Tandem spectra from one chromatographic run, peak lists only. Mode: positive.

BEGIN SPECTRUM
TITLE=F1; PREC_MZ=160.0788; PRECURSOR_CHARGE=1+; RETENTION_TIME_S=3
mz	Intensity
56.942	73
72.937	140
74.042	26
75.026	101
90.948	20
92.052	79
97.969	240
113.964	1000
114.966	28
118.032	143
127.979	53
133.064	42
136.042	27
141.958	117
END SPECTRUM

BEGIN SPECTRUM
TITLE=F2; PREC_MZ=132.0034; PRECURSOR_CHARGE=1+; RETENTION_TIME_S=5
mz	Intensity
72.937	1000
73.065	74
73.937	25
75.026	125
78.999	232
79.997	126
83.997	35
87.044	59
88.004	269
89.002	130
90.948	80
91.054	28
95.012	31
97.009	25
98.961	43
105.070	30
113.964	751
114.966	42
115.964	542
117.960	272
127.979	47
129.980	29
END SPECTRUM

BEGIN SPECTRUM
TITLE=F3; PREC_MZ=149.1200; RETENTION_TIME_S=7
mz	Intensity
59.049	520
65.039	33
72.937	39
73.065	1000
74.068	41
78.997	30
80.993	32
87.044	40
89.940	59
93.033	28
96.033	100
104.009	128
105.032	70
105.038	48
113.963	47
121.028	237
122.019	108
122.032	27
130.966	102
131.049	43
132.003	341
END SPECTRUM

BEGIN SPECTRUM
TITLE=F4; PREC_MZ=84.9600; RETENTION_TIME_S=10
mz	Intensity
60.068	507
67.017	1000
67.054	796
END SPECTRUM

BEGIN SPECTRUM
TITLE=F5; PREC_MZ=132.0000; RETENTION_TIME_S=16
mz	Intensity
72.937	1000
73.065	24
73.937	26
75.026	39
78.999	113
79.997	62
83.997	23
86.953	25
88.004	137
89.002	77
90.948	69
98.961	23
113.964	752
114.966	43
115.964	271
117.959	131
127.979	39
END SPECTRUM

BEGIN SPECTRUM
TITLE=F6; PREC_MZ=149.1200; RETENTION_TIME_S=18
mz	Intensity
59.049	532
65.039	32
71.929	31
72.937	129
73.065	1000
74.068	40
80.993	45
87.044	37
89.940	180
90.903	100
93.033	42
96.033	71
104.009	157
105.033	80
112.956	75
113.964	367
121.028	301
122.019	122
130.966	320
131.049	39
131.930	209
132.004	424
END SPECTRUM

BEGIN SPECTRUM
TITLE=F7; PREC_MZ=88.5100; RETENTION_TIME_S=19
mz	Intensity
56.965	289
61.029	1000
70.065	821
72.044	242
END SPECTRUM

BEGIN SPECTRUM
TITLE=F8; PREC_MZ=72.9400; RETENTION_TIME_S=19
mz	Intensity
57.658	336
72.937	1000
END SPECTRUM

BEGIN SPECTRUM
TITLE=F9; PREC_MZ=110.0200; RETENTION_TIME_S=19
mz	Intensity
68.993	276
72.937	845
77.999	1000
87.004	727
88.004	196
90.948	221
103.013	168
104.028	272
105.067	427
106.121	500
END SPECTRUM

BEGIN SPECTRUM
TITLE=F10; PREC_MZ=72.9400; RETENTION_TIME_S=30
mz	Intensity
55.054	302
59.711	190
60.149	201
62.742	194
68.867	210
72.937	1000
END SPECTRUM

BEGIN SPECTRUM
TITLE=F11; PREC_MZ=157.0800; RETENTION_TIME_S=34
mz	Intensity
54.947	59
56.965	90
69.070	75
70.942	123
72.937	169
73.937	55
74.938	149
78.997	67
93.070	42
95.973	272
97.065	49
106.992	111
111.968	1000
113.964	265
114.966	120
115.964	604
116.963	40
125.984	60
129.979	35
139.112	40
139.963	129
157.083	307
END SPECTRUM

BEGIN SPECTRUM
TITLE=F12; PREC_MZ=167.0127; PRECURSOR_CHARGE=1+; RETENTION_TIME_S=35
mz	Intensity
59.049	35
67.935	25
73.065	101
84.937	24
84.960	1000
85.945	63
105.963	49
107.086	21
108.961	93
111.020	48
113.963	23
124.956	48
125.964	51
125.986	58
126.957	25
126.972	112
142.967	49
149.023	39
149.045	20
END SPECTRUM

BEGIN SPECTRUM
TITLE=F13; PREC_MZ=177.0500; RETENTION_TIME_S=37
mz	Intensity
55.935	59
70.958	46
72.937	82
89.940	47
90.948	47
96.961	323
97.969	174
107.950	59
113.964	522
114.971	87
114.984	64
117.935	125
118.032	45
128.951	318
130.966	90
130.979	122
132.995	76
135.945	89
141.958	315
149.023	1000
150.027	68
158.961	71
END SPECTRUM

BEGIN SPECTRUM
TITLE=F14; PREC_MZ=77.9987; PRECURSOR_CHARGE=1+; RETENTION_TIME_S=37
mz	Intensity
54.391	39
56.965	61
60.880	31
61.011	399
63.998	1000
66.857	33
END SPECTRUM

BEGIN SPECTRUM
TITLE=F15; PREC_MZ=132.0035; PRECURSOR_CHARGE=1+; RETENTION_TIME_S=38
mz	Intensity
72.937	1000
73.937	25
75.026	26
78.999	67
79.997	31
86.953	22
88.004	93
89.002	50
90.948	75
113.964	731
114.966	28
115.964	178
117.959	88
127.979	38
END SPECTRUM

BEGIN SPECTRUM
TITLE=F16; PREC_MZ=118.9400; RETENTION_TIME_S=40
mz	Intensity
56.942	323
56.965	135
58.065	40
59.930	30
72.081	31
72.937	440
74.953	87
75.026	144
76.017	35
77.005	32
78.998	31
88.004	218
90.947	50
91.054	1000
92.057	35
100.112	32
100.932	34
102.013	51
108.961	33
113.964	385
115.964	329
118.942	116
END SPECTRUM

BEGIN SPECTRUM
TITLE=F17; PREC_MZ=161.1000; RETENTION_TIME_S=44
mz	Intensity
56.942	106
72.937	173
73.938	23
75.026	61
84.960	239
92.052	44
97.969	262
98.961	58
98.971	35
99.969	103
101.060	26
113.964	1000
114.965	190
115.962	37
117.070	22
117.980	45
118.032	67
125.986	33
127.979	65
133.065	131
141.958	97
142.961	42
END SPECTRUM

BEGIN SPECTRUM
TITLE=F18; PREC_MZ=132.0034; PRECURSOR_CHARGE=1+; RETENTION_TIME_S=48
mz	Intensity
72.937	1000
73.065	21
73.938	25
75.026	28
78.999	38
86.953	26
88.004	62
89.002	32
90.948	84
113.963	751
114.967	21
115.964	128
117.959	58
127.979	47
END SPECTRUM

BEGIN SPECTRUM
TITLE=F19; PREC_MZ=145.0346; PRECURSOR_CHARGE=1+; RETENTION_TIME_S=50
mz	Intensity
62.929	26
68.982	117
82.014	265
84.960	214
85.945	24
86.993	99
100.024	61
100.075	76
103.955	167
104.008	74
108.961	24
110.009	1000
121.966	48
122.019	70
126.972	29
128.019	262
142.035	26
END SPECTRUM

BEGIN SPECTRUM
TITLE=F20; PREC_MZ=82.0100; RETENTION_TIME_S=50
mz	Intensity
53.019	115
58.998	151
62.024	508
67.022	43
69.032	41
71.029	576
78.037	68
82.014	1000
END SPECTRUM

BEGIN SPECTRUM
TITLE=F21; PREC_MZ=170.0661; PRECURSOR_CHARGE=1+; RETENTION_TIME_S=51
mz	Intensity
66.019	28
68.982	60
72.937	22
82.014	168
83.014	42
84.011	40
86.993	31
96.961	26
100.024	29
110.009	1000
111.009	315
112.006	282
128.019	249
128.951	60
129.021	79
130.016	74
142.035	25
END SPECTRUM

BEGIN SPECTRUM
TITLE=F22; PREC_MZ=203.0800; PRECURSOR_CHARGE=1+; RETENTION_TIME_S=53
mz	Intensity
67.003	17
84.960	54
85.013	256
99.969	30
103.024	51
115.006	16
129.039	140
131.055	96
147.050	27
157.071	197
161.012	48
175.045	20
175.081	782
176.083	64
185.029	23
193.091	22
203.076	1000
END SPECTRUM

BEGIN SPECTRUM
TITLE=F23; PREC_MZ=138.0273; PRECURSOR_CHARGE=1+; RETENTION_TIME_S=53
mz	Intensity
56.943	38
56.965	1000
65.011	31
65.039	33
70.980	68
72.081	28
72.937	49
74.953	24
81.069	30
82.014	64
83.049	27
84.960	518
90.947	30
93.033	30
93.070	33
97.001	86
97.991	55
106.053	20
111.044	107
113.964	49
115.011	27
121.028	22
END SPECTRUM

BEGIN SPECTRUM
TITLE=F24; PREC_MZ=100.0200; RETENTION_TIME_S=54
mz	Intensity
56.965	600
58.998	26
61.007	216
62.024	24
70.013	267
70.980	28
70.998	30
71.029	30
79.018	83
82.014	1000
83.014	87
END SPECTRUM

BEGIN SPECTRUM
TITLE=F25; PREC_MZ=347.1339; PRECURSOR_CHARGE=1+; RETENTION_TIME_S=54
mz	Intensity
75.026	1000
93.037	79
117.073	117
172.979	48
182.962	255
183.964	79
200.973	933
201.973	163
202.972	94
214.987	63
218.983	321
219.985	47
220.982	75
235.008	140
240.954	98
241.954	79
242.952	42
286.220	544
287.222	155
304.229	228
305.233	41
314.953	49
END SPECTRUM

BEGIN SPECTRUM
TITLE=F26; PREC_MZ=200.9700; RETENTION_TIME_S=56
mz	Intensity
84.960	438
96.961	228
97.968	177
110.008	81
113.008	172
113.963	345
115.006	179
128.951	213
131.019	67
137.964	165
141.958	365
142.034	258
158.962	144
159.014	163
159.050	494
160.052	116
161.012	1000
179.022	79
182.066	66
182.962	199
183.050	138
200.972	322
END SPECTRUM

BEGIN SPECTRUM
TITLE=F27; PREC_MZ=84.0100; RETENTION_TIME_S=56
mz	Intensity
54.018	118
58.998	33
59.999	94
60.001	16
60.996	154
62.024	22
63.023	477
65.032	13
67.049	13
68.020	71
70.030	13
71.029	64
72.028	479
79.036	33
80.035	14
80.063	14
82.014	234
84.011	1000
END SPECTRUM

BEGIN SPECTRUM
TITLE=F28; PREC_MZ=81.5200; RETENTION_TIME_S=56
mz	Intensity
53.019	311
58.998	269
62.024	1000
67.022	108
69.032	45
71.029	982
78.037	118
END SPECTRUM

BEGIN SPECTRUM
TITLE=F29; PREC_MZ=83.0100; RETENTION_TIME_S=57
mz	Intensity
53.019	302
54.017	59
58.998	241
60.995	60
62.024	917
63.023	195
67.021	85
69.031	29
71.029	1000
72.028	200
78.037	60
80.034	50
END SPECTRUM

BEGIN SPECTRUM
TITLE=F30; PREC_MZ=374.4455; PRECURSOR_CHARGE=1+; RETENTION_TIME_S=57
mz	Intensity
84.960	53
182.962	292
183.964	50
198.940	1000
199.942	204
200.937	543
200.973	976
201.973	253
202.971	130
214.916	151
214.988	73
216.950	602
217.952	172
218.948	427
218.982	347
232.924	139
240.952	51
287.028	322
288.030	124
296.943	57
305.040	56
314.953	143
END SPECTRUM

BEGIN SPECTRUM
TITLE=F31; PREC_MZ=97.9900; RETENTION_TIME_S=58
mz	Intensity
56.965	1000
60.995	30
61.007	39
70.012	43
70.980	35
71.940	104
72.937	118
77.998	48
78.037	121
82.014	146
84.011	56
87.042	174
90.948	33
END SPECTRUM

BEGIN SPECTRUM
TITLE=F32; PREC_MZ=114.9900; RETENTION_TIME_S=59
mz	Intensity
56.965	85
58.998	30
62.024	393
63.023	89
69.032	43
71.029	490
72.028	108
78.037	95
82.014	1000
83.014	155
83.038	32
84.011	202
91.014	31
100.024	68
END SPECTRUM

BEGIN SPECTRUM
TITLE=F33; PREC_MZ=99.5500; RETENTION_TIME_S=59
mz	Intensity
56.965	864
58.998	25
61.007	318
70.013	380
70.980	34
70.998	22
79.018	140
82.014	1000
END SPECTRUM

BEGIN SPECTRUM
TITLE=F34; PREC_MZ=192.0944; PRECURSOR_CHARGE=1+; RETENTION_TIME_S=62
mz	Intensity
66.019	29
68.982	44
82.014	118
110.008	1000
111.009	101
128.019	230
129.020	26
142.035	24
END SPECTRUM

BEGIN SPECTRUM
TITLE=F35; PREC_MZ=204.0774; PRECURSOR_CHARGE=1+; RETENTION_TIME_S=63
mz	Intensity
84.959	50
85.013	458
86.014	80
87.011	65
90.977	50
100.112	47
103.024	125
129.039	250
130.041	67
131.019	117
131.055	152
145.017	58
145.929	63
149.023	76
157.071	260
158.072	92
163.940	51
175.081	1000
176.083	387
177.078	194
187.081	209
204.078	524
END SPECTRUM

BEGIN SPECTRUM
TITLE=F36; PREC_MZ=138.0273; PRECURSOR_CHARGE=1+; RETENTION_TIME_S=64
mz	Intensity
56.942	32
56.965	811
58.065	25
65.011	27
68.982	23
70.980	67
72.081	137
72.937	49
74.953	31
82.014	57
83.049	20
84.960	1000
90.947	34
93.033	27
93.070	24
97.001	50
97.991	40
101.008	30
111.044	52
114.127	41
END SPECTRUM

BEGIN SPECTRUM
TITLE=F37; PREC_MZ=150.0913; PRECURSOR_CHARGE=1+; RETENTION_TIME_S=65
mz	Intensity
66.019	61
68.982	279
82.014	487
86.993	80
100.024	42
110.009	1000
114.987	120
128.019	167
132.998	31
150.091	102
END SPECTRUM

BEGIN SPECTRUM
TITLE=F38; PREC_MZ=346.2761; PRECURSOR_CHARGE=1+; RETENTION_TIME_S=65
mz	Intensity
74.923	27
75.026	1000
89.041	37
93.036	41
117.073	194
182.962	59
198.940	46
200.973	385
214.917	48
214.989	28
216.950	33
218.983	183
235.011	29
240.952	140
241.954	43
242.229	46
258.928	58
268.947	51
286.219	532
286.959	34
287.222	49
304.229	285
END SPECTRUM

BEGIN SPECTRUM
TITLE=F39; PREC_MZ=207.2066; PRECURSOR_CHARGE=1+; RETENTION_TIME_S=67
mz	Intensity
73.065	37
84.959	998
104.107	1000
105.110	22
122.924	25
125.986	262
176.054	28
190.061	55
END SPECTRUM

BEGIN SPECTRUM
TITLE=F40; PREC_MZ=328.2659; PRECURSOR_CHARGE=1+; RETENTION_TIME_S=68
mz	Intensity
55.034	23
75.026	335
90.056	24
98.984	328
117.074	32
158.042	26
165.066	31
166.072	300
240.952	1000
241.954	446
258.964	198
259.965	104
268.947	158
269.950	56
286.220	33
286.958	49
287.960	26
END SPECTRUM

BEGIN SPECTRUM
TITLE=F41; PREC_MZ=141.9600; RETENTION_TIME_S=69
mz	Intensity
82.014	1000
83.014	243
84.011	220
100.024	137
101.025	35
102.022	30
113.964	28
END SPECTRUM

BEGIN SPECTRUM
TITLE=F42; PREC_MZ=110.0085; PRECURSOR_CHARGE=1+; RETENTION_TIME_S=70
mz	Intensity
56.965	739
61.007	693
68.982	151
70.012	1000
72.937	571
77.998	270
78.998	149
79.017	203
87.004	217
88.004	219
END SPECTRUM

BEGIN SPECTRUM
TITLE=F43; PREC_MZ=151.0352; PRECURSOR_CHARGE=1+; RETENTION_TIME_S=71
mz	Intensity
66.019	63
68.982	337
69.983	45
82.014	492
83.014	56
86.993	141
100.024	50
107.073	76
110.009	1000
111.009	125
114.987	223
115.989	30
128.019	179
129.020	27
132.998	59
END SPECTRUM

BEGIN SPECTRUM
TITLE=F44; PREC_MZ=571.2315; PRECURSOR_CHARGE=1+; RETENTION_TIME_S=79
mz	Intensity
56.015	29
57.034	42
68.987	26
69.034	34
75.044	41
84.044	236
85.028	49
94.863	29
97.028	44
114.027	31
126.055	957
138.055	837
142.038	31
144.066	48
168.066	194
186.075	241
198.091	38
204.086	1000
214.759	35
515.680	41
END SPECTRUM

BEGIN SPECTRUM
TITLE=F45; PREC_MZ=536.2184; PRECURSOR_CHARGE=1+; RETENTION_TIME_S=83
mz	Intensity
57.034	36
60.044	28
75.044	40
84.044	36
85.028	93
93.055	29
97.028	44
102.054	44
127.039	33
128.070	376
130.050	30
132.064	36
138.055	30
141.018	42
149.044	43
173.092	1000
185.092	166
239.102	301
248.124	117
281.050	226
299.060	52
302.134	54
END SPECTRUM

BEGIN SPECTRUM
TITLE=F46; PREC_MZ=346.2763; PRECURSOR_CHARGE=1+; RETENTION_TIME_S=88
mz	Intensity
69.033	25
75.026	1000
85.028	29
89.041	46
93.036	97
117.073	161
128.070	23
227.102	393
228.104	20
230.211	46
240.134	26
242.230	50
268.129	50
282.143	22
286.141	23
286.219	669
287.223	47
304.230	290
END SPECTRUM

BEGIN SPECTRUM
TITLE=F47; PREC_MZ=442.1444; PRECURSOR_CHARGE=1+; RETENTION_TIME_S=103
mz	Intensity
114.055	160
130.979	28
134.974	39
158.958	32
160.974	103
168.935	30
176.969	33
186.953	63
204.964	60
212.971	55
229.000	60
238.951	103
252.965	42
264.213	32
266.964	52
279.303	29
281.149	208
341.096	1000
342.099	54
348.249	29
359.685	31
424.108	31
END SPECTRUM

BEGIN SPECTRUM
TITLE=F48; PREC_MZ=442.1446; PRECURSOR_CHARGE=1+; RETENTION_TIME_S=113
mz	Intensity
85.028	92
114.969	85
132.979	150
140.034	1000
141.037	89
160.974	307
162.970	98
174.990	91
176.969	109
186.954	319
188.948	262
204.964	487
206.960	113
229.001	94
238.951	106
241.969	88
252.968	117
254.979	126
266.965	239
341.097	888
342.103	92
383.958	99
END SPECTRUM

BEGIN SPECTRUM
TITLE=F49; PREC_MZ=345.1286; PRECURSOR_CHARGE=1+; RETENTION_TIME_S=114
mz	Intensity
75.026	1000
89.041	34
93.037	50
98.984	55
103.874	35
117.073	65
136.996	39
138.055	243
140.034	169
153.018	352
160.060	165
181.097	46
205.904	41
268.128	368
282.144	78
286.139	53
286.219	512
304.227	295
310.139	153
318.301	41
END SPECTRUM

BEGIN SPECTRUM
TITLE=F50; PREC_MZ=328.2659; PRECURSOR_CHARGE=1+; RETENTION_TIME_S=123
mz	Intensity
75.026	522
98.984	511
113.963	163
114.055	39
117.073	36
139.050	44
149.059	74
153.055	37
158.974	40
181.098	40
181.990	179
185.092	275
197.092	131
197.985	76
210.123	73
227.102	558
268.129	1000
268.156	38
269.132	281
286.220	47
292.130	74
310.139	206
END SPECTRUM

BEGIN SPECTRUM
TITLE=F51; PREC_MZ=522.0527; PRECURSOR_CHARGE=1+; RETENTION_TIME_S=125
mz	Intensity
138.055	70
209.983	87
239.996	54
258.006	1000
275.009	351
276.016	615
302.031	610
330.027	136
348.037	89
348.120	61
471.467	62
END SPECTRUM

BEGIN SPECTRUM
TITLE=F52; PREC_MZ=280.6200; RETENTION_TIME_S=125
mz	Intensity
57.070	139
58.073	79
149.023	1000
150.026	990
151.028	88
198.982	35
212.972	22
END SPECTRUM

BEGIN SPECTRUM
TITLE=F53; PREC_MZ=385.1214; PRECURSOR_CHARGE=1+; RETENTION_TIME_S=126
mz	Intensity
62.000	37
80.044	44
111.007	69
129.018	101
129.869	48
129.918	52
139.003	161
168.859	56
226.071	104
298.089	1000
299.094	72
323.122	77
356.169	60
367.111	102
385.122	538
END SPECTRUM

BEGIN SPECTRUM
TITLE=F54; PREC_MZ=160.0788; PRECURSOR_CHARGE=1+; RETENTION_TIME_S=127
mz	Intensity
56.942	55
72.937	135
74.042	34
75.026	182
83.012	27
92.052	173
97.969	201
100.076	41
101.059	44
105.070	22
113.963	1000
117.070	30
118.032	312
127.979	67
131.974	32
133.065	129
136.042	56
141.958	117
143.034	29
END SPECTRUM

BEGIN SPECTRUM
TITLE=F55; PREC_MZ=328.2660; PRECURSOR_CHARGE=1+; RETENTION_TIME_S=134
mz	Intensity
75.026	729
89.041	33
93.036	30
98.984	763
113.963	43
117.073	58
137.023	128
137.059	43
154.050	39
166.062	50
167.069	32
181.990	39
185.092	296
197.092	153
197.986	32
227.102	275
251.103	44
268.129	1000
269.132	326
286.219	96
292.128	43
310.139	225
END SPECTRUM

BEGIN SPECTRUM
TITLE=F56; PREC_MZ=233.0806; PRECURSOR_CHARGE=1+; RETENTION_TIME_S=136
mz	Intensity
55.054	33
56.087	37
57.070	49
77.945	36
83.049	45
84.044	43
85.028	56
111.044	226
126.055	87
136.976	43
137.059	40
138.055	420
144.066	47
145.065	67
149.059	53
155.070	321
162.970	42
172.060	85
173.081	604
187.076	61
217.107	1000
END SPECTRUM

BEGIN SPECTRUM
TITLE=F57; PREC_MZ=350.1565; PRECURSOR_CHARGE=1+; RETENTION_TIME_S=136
mz	Intensity
98.060	39
126.055	69
138.055	1000
139.058	39
144.065	120
167.070	32
168.065	104
186.076	96
225.076	61
END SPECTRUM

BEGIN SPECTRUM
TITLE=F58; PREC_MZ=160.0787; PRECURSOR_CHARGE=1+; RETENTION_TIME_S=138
mz	Intensity
56.942	73
72.937	128
74.042	28
75.026	162
90.948	22
92.052	136
97.969	248
101.059	23
113.964	1000
114.965	22
117.070	23
118.032	254
127.979	49
133.065	103
136.042	46
141.958	134
END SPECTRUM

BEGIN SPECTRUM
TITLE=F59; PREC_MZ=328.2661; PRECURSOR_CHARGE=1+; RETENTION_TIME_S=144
mz	Intensity
57.954	22
75.026	855
89.042	43
93.036	63
98.984	1000
113.964	35
117.073	131
137.023	32
137.059	56
154.050	167
166.063	61
167.069	125
181.989	28
227.102	170
268.129	131
286.220	69
304.226	39
END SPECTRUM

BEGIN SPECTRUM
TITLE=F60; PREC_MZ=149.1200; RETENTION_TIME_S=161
mz	Intensity
59.049	587
65.039	37
73.065	1000
74.068	20
80.992	34
84.960	31
87.044	40
89.940	72
104.009	109
105.033	77
113.940	37
113.964	41
121.028	321
122.019	86
122.032	32
130.966	107
131.049	77
132.003	309
END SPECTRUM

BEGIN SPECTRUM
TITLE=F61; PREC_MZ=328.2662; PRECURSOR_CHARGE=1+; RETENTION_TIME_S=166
mz	Intensity
57.897	28
75.026	882
93.036	49
98.984	1000
113.964	63
117.073	52
158.975	37
167.034	234
181.989	60
188.056	38
197.985	48
218.869	44
246.861	44
286.219	69
END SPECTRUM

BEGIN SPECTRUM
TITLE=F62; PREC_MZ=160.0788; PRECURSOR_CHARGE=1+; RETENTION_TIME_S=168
mz	Intensity
56.942	70
72.937	131
74.042	27
75.026	156
92.052	115
95.085	21
97.969	252
101.060	26
113.964	1000
114.965	33
117.070	24
118.032	220
127.979	72
133.065	93
136.042	46
141.958	119
END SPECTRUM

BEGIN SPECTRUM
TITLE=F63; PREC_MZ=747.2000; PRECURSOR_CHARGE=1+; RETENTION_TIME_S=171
mz	Intensity
138.054	174
239.996	48
241.003	173
258.005	501
258.028	28
276.016	235
281.022	170
300.040	35
301.047	87
309.051	29
329.043	132
339.027	49
345.036	31
347.053	146
353.041	236
355.059	141
357.073	473
373.069	135
383.053	114
401.064	1000
402.067	107
419.075	122
END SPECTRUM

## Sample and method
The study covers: Bacteria, Fungi
Mass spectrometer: Q Exactive Plus
Study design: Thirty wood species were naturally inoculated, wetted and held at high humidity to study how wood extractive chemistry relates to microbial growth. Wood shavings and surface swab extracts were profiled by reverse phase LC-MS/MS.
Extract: 50% methanol soak
Material: wood shavings extract
Method: reverse phase LC-MS/MS, Q Exactive Plus
Title: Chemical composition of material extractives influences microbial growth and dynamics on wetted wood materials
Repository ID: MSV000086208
